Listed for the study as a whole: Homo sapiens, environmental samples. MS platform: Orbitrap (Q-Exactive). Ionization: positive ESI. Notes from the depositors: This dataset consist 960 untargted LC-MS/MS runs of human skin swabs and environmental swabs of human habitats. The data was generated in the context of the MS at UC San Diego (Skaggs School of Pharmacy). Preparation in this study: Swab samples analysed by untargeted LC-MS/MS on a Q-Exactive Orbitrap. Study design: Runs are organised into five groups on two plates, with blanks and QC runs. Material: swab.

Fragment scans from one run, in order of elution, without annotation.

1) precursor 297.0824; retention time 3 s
Vs (above 50% of base peak): 283.030
S (15-50%): 91.058; 267.004; 281.056; 284.031
M (4-15%): 225.046; 268.003; 282.055; 285.032
W (below 4%): 83.087; 105.994; 126.023; 145.103; 269.002

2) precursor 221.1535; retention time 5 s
Vs (above 50% of base peak): 89.061; 111.082; 137.098; 149.023; 161.098; 175.151; 193.161; 221.157
S (15-50%): 91.059; 105.071; 109.103; 165.093; 177.057; 207.035

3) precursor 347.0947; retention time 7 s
Vs (above 50% of base peak): 287.058
S (15-50%): 229.001; 271.027; 288.059
M (4-15%): 161.022; 167.147; 227.025; 227.231; 230.004; 247.014; 272.031; 289.061; 294.867
W (below 4%): 203.146

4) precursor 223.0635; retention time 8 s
Vs (above 50% of base peak): 223.067
S (15-50%): 149.023
M (4-15%): 89.061; 91.059; 95.087; 105.035; 105.071; 111.082; 123.082; 177.057; 207.035
W (below 4%): 121.102; 133.088; 207.140

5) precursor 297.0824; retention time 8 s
Vs (above 50% of base peak): 283.030
S (15-50%): 91.058; 266.999; 281.056; 284.030
M (4-15%): 225.046; 265.022; 268.004; 282.055; 283.002; 285.031
W (below 4%): 226.044; 266.022; 269.000

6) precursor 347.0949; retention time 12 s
Vs (above 50% of base peak): 271.032; 287.058
S (15-50%): 229.001; 272.033; 288.060
M (4-15%): 185.068; 227.024; 247.015; 273.030; 282.775; 289.059
W (below 4%): 82.983; 155.034

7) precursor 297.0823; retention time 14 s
Vs (above 50% of base peak): 283.030
S (15-50%): 91.058; 266.999; 281.056; 284.030; 285.029
M (4-15%): 225.046; 268.003; 282.057; 283.002
W (below 4%): 225.026; 265.024; 269.000

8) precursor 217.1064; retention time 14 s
Vs (above 50% of base peak): 111.044; 155.070; 173.081; 217.105
S (15-50%): 83.051; 89.061; 129.056; 156.076
M (4-15%): 87.045; 101.061; 130.033; 174.086; 202.081; 203.145

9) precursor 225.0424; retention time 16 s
Vs (above 50% of base peak): 105.034; 225.046
S (15-50%): 95.087; 105.071; 109.102; 123.118; 207.140
M (4-15%): 81.071; 83.087; 97.103; 107.050; 109.066; 123.082; 125.061

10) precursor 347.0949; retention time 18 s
Vs (above 50% of base peak): 287.059
S (15-50%): 227.026; 229.005; 271.032; 288.065
M (4-15%): 230.006; 231.002; 247.016; 272.032; 289.061

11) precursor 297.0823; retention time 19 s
Vs (above 50% of base peak): 283.030
S (15-50%): 91.058; 267.004; 281.056; 284.031
M (4-15%): 225.046; 268.003; 282.056; 283.002; 285.033
W (below 4%): 225.026; 248.991; 265.023

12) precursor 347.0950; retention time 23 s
Vs (above 50% of base peak): 287.058
S (15-50%): 229.002; 271.027; 288.064
M (4-15%): 227.025; 230.006; 247.015; 272.029; 289.060

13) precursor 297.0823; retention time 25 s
Vs (above 50% of base peak): 283.030
S (15-50%): 91.058; 267.004; 281.056; 284.031
M (4-15%): 225.046; 268.003; 282.057; 283.002; 285.028
W (below 4%): 83.087; 114.963; 265.023; 269.002

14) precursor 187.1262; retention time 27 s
Vs (above 50% of base peak): 88.022; 187.129
S (15-50%): 83.087
M (4-15%): 81.071; 83.051; 95.087; 99.045; 101.061; 105.071; 109.103; 111.046; 113.025; 127.041; 129.056

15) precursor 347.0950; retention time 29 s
Vs (above 50% of base peak): 229.001; 287.058
S (15-50%): 230.005; 247.015; 271.027; 288.060
M (4-15%): 227.025; 236.295; 272.032; 289.061
W (below 4%): 197.846

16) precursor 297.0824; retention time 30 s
Vs (above 50% of base peak): 283.030
S (15-50%): 91.058; 266.999; 281.056; 284.031
M (4-15%): 225.043; 265.024; 268.004; 282.051; 283.002; 285.030
W (below 4%): 114.963; 227.024

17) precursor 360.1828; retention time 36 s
Vs (above 50% of base peak): 102.092
S (15-50%): 123.118; 250.941; 260.118
M (4-15%): 220.083; 232.930; 244.122; 261.120

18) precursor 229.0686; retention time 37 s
Vs (above 50% of base peak): 84.960; 192.911; 210.922; 229.068
S (15-50%): 102.971; 130.124; 158.119; 174.903; 200.921; 220.909
M (4-15%): 90.092; 123.118; 190.919; 218.931

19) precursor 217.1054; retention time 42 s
Vs (above 50% of base peak): 194.944; 217.105
S (15-50%): 111.046; 155.070; 157.029; 173.081; 189.010; 191.062; 207.020
M (4-15%): 101.061; 172.954; 193.950; 195.946; 212.956

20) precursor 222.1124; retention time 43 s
Vs (above 50% of base peak): 155.975; 177.956; 200.972; 222.116
S (15-50%): 89.060; 119.050; 141.961; 149.023; 156.983; 159.971; 174.993; 178.126
M (4-15%): 137.966; 163.041

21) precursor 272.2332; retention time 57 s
Vs (above 50% of base peak): 227.175
S (15-50%): 209.168; 228.179
M (4-15%): 84.961; 96.082; 114.093; 192.914; 210.924; 220.908; 227.154; 232.929; 248.904; 250.942
W (below 4%): 266.914

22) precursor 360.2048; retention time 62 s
Vs (above 50% of base peak): 102.092; 360.201
S (15-50%): 123.119; 260.113
M (4-15%): 103.096; 203.057; 220.084; 261.119
W (below 4%): 81.071; 84.082; 85.066; 86.987; 163.077; 338.858

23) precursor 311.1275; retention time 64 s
Vs (above 50% of base peak): 216.054
S (15-50%): 84.961; 234.065
M (4-15%): 198.047; 217.060; 230.143
W (below 4%): 133.088; 188.062; 235.069; 240.076

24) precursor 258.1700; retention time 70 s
Vs (above 50% of base peak): 123.119
S (15-50%): 81.071; 84.961; 86.980; 158.119; 166.884; 194.946; 199.018; 216.057; 253.883

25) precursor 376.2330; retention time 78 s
Vs (above 50% of base peak): 102.092; 376.233
S (15-50%): 123.119; 258.138; 276.148
M (4-15%): 84.082; 128.108; 186.079; 277.151
W (below 4%): 81.071; 187.063; 244.121; 313.213; 350.378

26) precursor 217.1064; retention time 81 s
Vs (above 50% of base peak): 194.943; 217.105
S (15-50%): 111.044; 155.070; 173.081; 195.944
M (4-15%): 129.056; 157.027; 172.954; 176.935; 193.950; 212.957
W (below 4%): 87.045; 101.061

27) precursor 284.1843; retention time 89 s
Vs (above 50% of base peak): 202.107
S (15-50%): 145.049; 284.185
M (4-15%): 84.082; 89.061; 102.093; 162.078; 203.111
W (below 4%): 86.061; 168.140; 239.150

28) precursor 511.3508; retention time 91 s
Vs (above 50% of base peak): 511.355
S (15-50%): 128.089
M (4-15%): 84.082; 102.094; 123.118; 135.014; 146.964; 237.220; 276.761; 328.195

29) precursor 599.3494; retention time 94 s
Vs (above 50% of base peak): 102.092; 485.358
S (15-50%): 486.362
M (4-15%): 302.200
W (below 4%): 84.082; 103.876; 123.118; 260.109; 285.766; 323.167; 484.289

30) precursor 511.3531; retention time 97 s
Vs (above 50% of base peak): 511.356
S (15-50%): 128.089
M (4-15%): 80.069; 84.082; 86.928; 102.092; 155.891; 166.162; 191.960; 329.202

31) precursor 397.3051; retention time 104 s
Vs (above 50% of base peak): 397.306
S (15-50%): 140.145
M (4-15%): 84.082; 258.174
W (below 4%): 131.011; 141.149; 142.060; 145.112; 147.066; 236.958; 286.254

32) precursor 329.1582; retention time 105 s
Vs (above 50% of base peak): 87.045; 329.157
S (15-50%): 89.061; 123.043; 137.059; 175.099; 183.065; 197.080; 246.138; 255.124
M (4-15%): 168.140; 207.126; 256.124; 283.180

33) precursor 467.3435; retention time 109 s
Vs (above 50% of base peak): 102.092; 385.270
S (15-50%): 168.141; 202.108; 386.274; 467.349
M (4-15%): 123.118; 166.161; 184.171; 324.221
W (below 4%): 84.082; 103.096; 145.052; 387.278

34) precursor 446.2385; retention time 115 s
Vs (above 50% of base peak): 202.107; 246.134; 446.238
S (15-50%): 123.119; 145.051; 189.078; 247.141
M (4-15%): 81.071; 84.082; 99.045; 102.093; 203.111; 360.035
W (below 4%): 206.104

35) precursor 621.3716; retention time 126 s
Vs (above 50% of base peak): 184.170
S (15-50%): 84.081; 621.372
M (4-15%): 166.161; 185.174; 298.203; 467.350
W (below 4%): 123.118

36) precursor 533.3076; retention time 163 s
Vs (above 50% of base peak): 533.306
S (15-50%): 162.078; 202.111; 386.224; 433.218
M (4-15%): 84.082; 102.093; 127.040; 145.051; 302.200; 393.192; 434.227
W (below 4%): 85.066; 218.832

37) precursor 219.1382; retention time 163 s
Vs (above 50% of base peak): 177.094; 219.142
S (15-50%): 90.978; 163.078; 164.086; 178.097
M (4-15%): 121.067; 149.098; 191.107
W (below 4%): 135.046; 135.082; 149.062; 165.089; 172.955

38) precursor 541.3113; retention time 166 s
Vs (above 50% of base peak): 140.107; 202.107; 541.310
S (15-50%): 123.119; 216.123; 284.191; 341.214
M (4-15%): 81.071; 84.082; 102.093; 141.111; 145.051; 203.113; 329.174

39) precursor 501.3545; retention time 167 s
Vs (above 50% of base peak): 102.092; 501.355
M (4-15%): 84.082; 123.118; 128.108; 228.126
W (below 4%): 171.067; 214.897

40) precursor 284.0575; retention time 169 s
Vs (above 50% of base peak): 261.042
S (15-50%): 262.045
M (4-15%): 81.071; 89.061; 123.119; 133.087; 145.051; 187.008; 197.081; 202.111; 225.024; 243.031; 245.070; 263.084

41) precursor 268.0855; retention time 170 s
Vs (above 50% of base peak): 245.070; 263.080
S (15-50%): 138.091; 227.059
M (4-15%): 105.035; 123.082; 171.035; 245.046; 246.073; 264.087
W (below 4%): 156.104; 189.045; 209.051; 227.039

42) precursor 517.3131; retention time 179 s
Vs (above 50% of base peak): 102.092
S (15-50%): 517.312
M (4-15%): 81.071; 84.082; 123.119; 173.083; 302.196
W (below 4%): 128.108; 184.173; 299.066

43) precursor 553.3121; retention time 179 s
Vs (above 50% of base peak): 138.091; 216.123
S (15-50%): 84.082; 123.119; 159.068; 339.192; 553.312
M (4-15%): 81.071; 102.092; 139.096; 156.104; 217.130; 298.171; 298.206

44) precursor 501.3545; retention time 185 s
Vs (above 50% of base peak): 144.102; 200.164
S (15-50%): 102.092; 501.353
M (4-15%): 123.119; 145.107; 201.168
W (below 4%): 200.138

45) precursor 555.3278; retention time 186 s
Vs (above 50% of base peak): 140.107; 216.123
S (15-50%): 123.119; 341.214; 555.329
M (4-15%): 84.082; 102.093; 141.112; 158.118; 159.067; 202.111; 217.129; 298.204; 343.190

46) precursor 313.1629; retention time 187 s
Vs (above 50% of base peak): 313.162
S (15-50%): 149.062
M (4-15%): 81.071; 102.093; 105.035; 115.077; 123.118; 266.917
W (below 4%): 123.082; 155.033; 181.049; 202.110; 248.905; 308.903

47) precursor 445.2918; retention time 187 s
Vs (above 50% of base peak): 133.065; 445.290
S (15-50%): 123.119; 140.145; 149.062; 258.175; 359.033
M (4-15%): 83.087; 91.059; 102.093; 115.138; 167.058; 256.862; 421.500

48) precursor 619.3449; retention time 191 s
Vs (above 50% of base peak): 216.123
S (15-50%): 123.117; 202.107; 217.130; 405.223; 619.345
M (4-15%): 81.071; 84.082; 99.045; 159.067; 242.142; 244.180; 358.227
W (below 4%): 149.816

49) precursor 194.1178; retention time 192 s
Vs (above 50% of base peak): 194.121
S (15-50%): 135.046
M (4-15%): 89.061; 136.049
W (below 4%): 93.071; 107.051; 109.960; 113.966; 131.976; 133.086; 135.119; 137.061; 137.098; 170.975

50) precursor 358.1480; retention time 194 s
Vs (above 50% of base peak): 311.146
S (15-50%): 255.088; 312.149; 358.148
M (4-15%): 123.118; 155.033; 211.061; 256.089; 311.113; 313.128
W (below 4%): 101.061; 163.077; 168.103; 202.110

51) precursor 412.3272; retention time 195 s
Vs (above 50% of base peak): 117.091
S (15-50%): 175.136; 367.268
M (4-15%): 99.082; 115.077; 123.118; 200.167; 233.177; 281.113; 301.146; 336.917; 368.276; 380.657
W (below 4%): 118.095

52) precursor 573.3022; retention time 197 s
Vs (above 50% of base peak): 202.107
S (15-50%): 102.093; 123.118; 145.051; 573.298
M (4-15%): 81.071; 203.113; 216.125; 447.088; 448.542
W (below 4%): 132.905; 222.878; 229.108; 452.907

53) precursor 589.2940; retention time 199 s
Vs (above 50% of base peak): 216.127; 589.296
S (15-50%): 102.093; 123.119; 202.111; 328.181; 375.177
M (4-15%): 84.082; 99.045; 115.041; 145.052; 159.067; 217.129; 528.108

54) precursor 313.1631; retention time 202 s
Vs (above 50% of base peak): 149.060
S (15-50%): 123.042; 197.082; 313.167
M (4-15%): 81.071; 105.035; 123.082; 123.118; 137.059; 192.913; 239.128; 248.904; 266.915; 308.906

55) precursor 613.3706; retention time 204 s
Vs (above 50% of base peak): 102.092
S (15-50%): 312.180; 613.369
M (4-15%): 84.082; 103.096; 123.118; 180.140; 184.172
W (below 4%): 81.071; 128.108; 138.129; 313.185; 351.410; 481.337

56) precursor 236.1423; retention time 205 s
Vs (above 50% of base peak): 136.052; 142.123; 236.142
M (4-15%): 87.045; 90.978; 96.022; 123.118; 138.050; 143.128; 177.056; 179.108; 213.925
W (below 4%): 123.082; 180.080

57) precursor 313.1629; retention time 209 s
Vs (above 50% of base peak): 149.060
S (15-50%): 102.093; 123.043; 197.079
M (4-15%): 81.071; 105.035; 123.081; 123.119; 124.114; 137.059; 145.051; 202.110; 248.905; 266.914

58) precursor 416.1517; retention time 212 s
Vs (above 50% of base peak): 213.037; 369.152
S (15-50%): 124.113; 140.108; 313.095
M (4-15%): 99.045; 123.082; 123.118; 145.051; 202.110; 218.104; 269.068; 370.160; 382.357

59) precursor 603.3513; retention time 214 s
Vs (above 50% of base peak): 216.123; 603.349
S (15-50%): 102.093; 123.119; 159.067; 202.108; 389.236
M (4-15%): 81.071; 84.082; 99.045; 115.040; 217.129; 230.142; 342.232

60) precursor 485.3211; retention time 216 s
Vs (above 50% of base peak): 102.092
M (4-15%): 84.082; 103.096; 123.118; 138.129
W (below 4%): 81.071; 114.124; 123.140; 128.108; 147.102; 156.023; 184.172; 338.138; 376.930

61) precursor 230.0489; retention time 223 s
Vs (above 50% of base peak): 225.043
S (15-50%): 215.128
M (4-15%): 101.061; 111.046; 129.055; 147.065; 207.036; 226.050
W (below 4%): 148.088; 149.072; 190.098; 192.912; 198.022; 212.169

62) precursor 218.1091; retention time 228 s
Vs (above 50% of base peak): 218.109
S (15-50%): 203.085
M (4-15%): 172.954
W (below 4%): 87.045; 89.061; 95.051; 154.943; 173.083

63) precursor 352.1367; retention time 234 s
Vs (above 50% of base peak): 183.026; 230.144; 305.135
S (15-50%): 81.071; 123.118; 352.136
M (4-15%): 102.092; 124.088; 148.089; 184.031; 306.142; 307.117
W (below 4%): 81.067; 84.979

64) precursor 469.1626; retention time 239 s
Vs (above 50% of base peak): 102.092
S (15-50%): 123.119
M (4-15%): 84.082; 146.856; 193.160

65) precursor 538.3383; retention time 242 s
Vs (above 50% of base peak): 338.232; 538.338
S (15-50%): 123.117; 339.236
M (4-15%): 81.071; 195.142; 298.201; 338.194; 364.254
W (below 4%): 84.082

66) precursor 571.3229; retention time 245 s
Vs (above 50% of base peak): 202.107
S (15-50%): 123.117; 145.050; 571.322
M (4-15%): 81.071; 84.082; 203.111; 228.127
W (below 4%): 102.093; 162.078

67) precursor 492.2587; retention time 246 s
Vs (above 50% of base peak): 133.065
S (15-50%): 119.087
M (4-15%): 134.069; 151.076; 279.127; 288.923; 297.138
W (below 4%): 90.978; 109.065; 123.082; 211.099; 220.938; 431.441; 471.461

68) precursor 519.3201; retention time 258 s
Vs (above 50% of base peak): 102.092
S (15-50%): 519.319
M (4-15%): 81.071; 84.082; 123.119; 136.054; 299.066; 483.354
W (below 4%): 103.096; 124.113; 128.109; 133.066; 138.051

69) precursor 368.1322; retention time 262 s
Vs (above 50% of base peak): 199.021
S (15-50%): 123.118; 124.089; 321.131; 368.130
M (4-15%): 81.071; 200.028; 322.138; 345.118
W (below 4%): 82.880; 177.128; 279.317; 323.155

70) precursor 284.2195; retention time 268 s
Vs (above 50% of base peak): 240.232
S (15-50%): 109.103; 117.072; 127.113; 133.065; 143.086; 157.103; 239.152
M (4-15%): 81.071; 95.087; 123.118; 133.088; 197.134; 245.081

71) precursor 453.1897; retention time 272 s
Vs (above 50% of base peak): 453.189
S (15-50%): 123.117
M (4-15%): 413.273
W (below 4%): 168.140; 219.080; 300.360

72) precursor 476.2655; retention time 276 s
Vs (above 50% of base peak): 133.065
S (15-50%): 297.133
M (4-15%): 134.068; 151.077; 279.128; 298.142
W (below 4%): 129.056

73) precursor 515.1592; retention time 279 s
Vs (above 50% of base peak): 225.043
S (15-50%): 185.015; 243.054; 265.075; 267.055; 293.069; 395.116; 469.153; 487.165; 515.159
M (4-15%): 143.002; 161.012; 251.059; 341.112

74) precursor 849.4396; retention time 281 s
Vs (above 50% of base peak): 453.188
S (15-50%): 419.240; 454.191
M (4-15%): 302.675; 420.251
W (below 4%): 86.113; 89.028; 130.900; 178.108; 302.710; 648.214; 701.894; 725.558

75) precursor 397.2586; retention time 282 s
Vs (above 50% of base peak): 267.123
S (15-50%): 107.051; 149.061; 285.138; 323.191
M (4-15%): 83.050; 113.144; 119.087; 123.118; 129.056; 268.129; 280.325; 317.848; 379.318

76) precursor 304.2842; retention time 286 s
Vs (above 50% of base peak): 256.268
S (15-50%): 88.077; 90.978; 261.189; 282.140; 287.205
M (4-15%): 81.071; 95.087; 109.102; 113.061; 135.083; 257.270; 259.210; 287.173

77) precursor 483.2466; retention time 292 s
Vs (above 50% of base peak): 119.087
S (15-50%): 135.082; 138.093
M (4-15%): 102.092; 123.118; 133.103; 138.084; 139.096; 185.156; 215.043; 303.366; 349.116; 361.408; 440.796

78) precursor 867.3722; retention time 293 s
Vs (above 50% of base peak): 453.167
S (15-50%): 454.170
M (4-15%): 437.193; 438.197; 455.167

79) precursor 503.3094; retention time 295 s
Vs (above 50% of base peak): 89.109; 437.194
S (15-50%): 88.077; 119.087
M (4-15%): 90.093; 174.130
W (below 4%): 87.057; 90.112; 120.090; 123.118; 135.082; 256.230

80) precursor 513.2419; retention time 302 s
Vs (above 50% of base peak): 297.131; 419.240; 466.240; 513.242
S (15-50%): 89.061; 101.073; 133.088; 241.068; 298.139; 344.132; 363.177; 420.245; 467.245
M (4-15%): 311.132

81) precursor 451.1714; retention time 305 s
Vs (above 50% of base peak): 89.061; 94.091; 99.046; 107.087; 136.081; 159.812; 301.110; 323.165

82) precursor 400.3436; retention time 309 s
Vs (above 50% of base peak): 172.136; 296.295; 297.298; 400.342
S (15-50%): 284.258
M (4-15%): 95.087; 109.103; 119.087; 173.139; 285.262; 298.306
W (below 4%): 116.072; 309.189; 355.191

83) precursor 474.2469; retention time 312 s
Vs (above 50% of base peak): 119.086
S (15-50%): 125.096
M (4-15%): 83.050; 84.045; 107.086; 120.089; 123.117; 133.065; 135.081; 141.091
W (below 4%): 91.056; 111.044; 122.111; 129.056

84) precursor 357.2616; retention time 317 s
Vs (above 50% of base peak): 296.295
S (15-50%): 81.071; 83.087; 95.087; 97.102; 109.103; 121.103; 123.118; 269.252; 297.303; 311.201; 313.184; 313.220; 317.212

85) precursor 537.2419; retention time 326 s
Vs (above 50% of base peak): 199.021; 321.131; 368.131; 537.241
S (15-50%): 322.139; 345.238; 369.142; 443.249; 490.239
M (4-15%): 89.061; 123.119; 299.065; 300.066; 491.256

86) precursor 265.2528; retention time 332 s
Vs (above 50% of base peak): 81.071; 83.086; 95.086; 97.102; 98.985; 109.102; 265.257
S (15-50%): 93.071; 121.101; 123.117; 135.117; 149.132; 225.128; 247.242

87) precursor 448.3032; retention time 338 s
Vs (above 50% of base peak): 201.127; 319.154; 375.216
S (15-50%): 145.065; 202.134; 257.190; 273.148; 301.143; 376.220
M (4-15%): 89.060; 203.143; 283.133; 320.157; 329.211

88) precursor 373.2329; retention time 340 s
Vs (above 50% of base peak): 90.976; 327.227
S (15-50%): 328.230; 373.233
W (below 4%): 95.085; 123.115; 283.262; 329.241

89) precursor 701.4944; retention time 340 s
Vs (above 50% of base peak): 327.227; 373.232
S (15-50%): 90.977; 328.230; 374.236
M (4-15%): 89.060; 133.086; 351.249
W (below 4%): 177.113; 329.233; 375.239

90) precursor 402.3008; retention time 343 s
Vs (above 50% of base peak): 171.138
S (15-50%): 133.065; 273.148; 329.211
M (4-15%): 141.091; 172.141; 189.127; 274.152; 330.214
W (below 4%): 134.068; 245.190

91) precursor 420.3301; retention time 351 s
Vs (above 50% of base peak): 171.138
M (4-15%): 85.103; 89.060; 109.103; 133.086; 172.142; 195.123
W (below 4%): 81.071; 95.087; 97.103; 123.119; 149.025; 283.267; 375.258
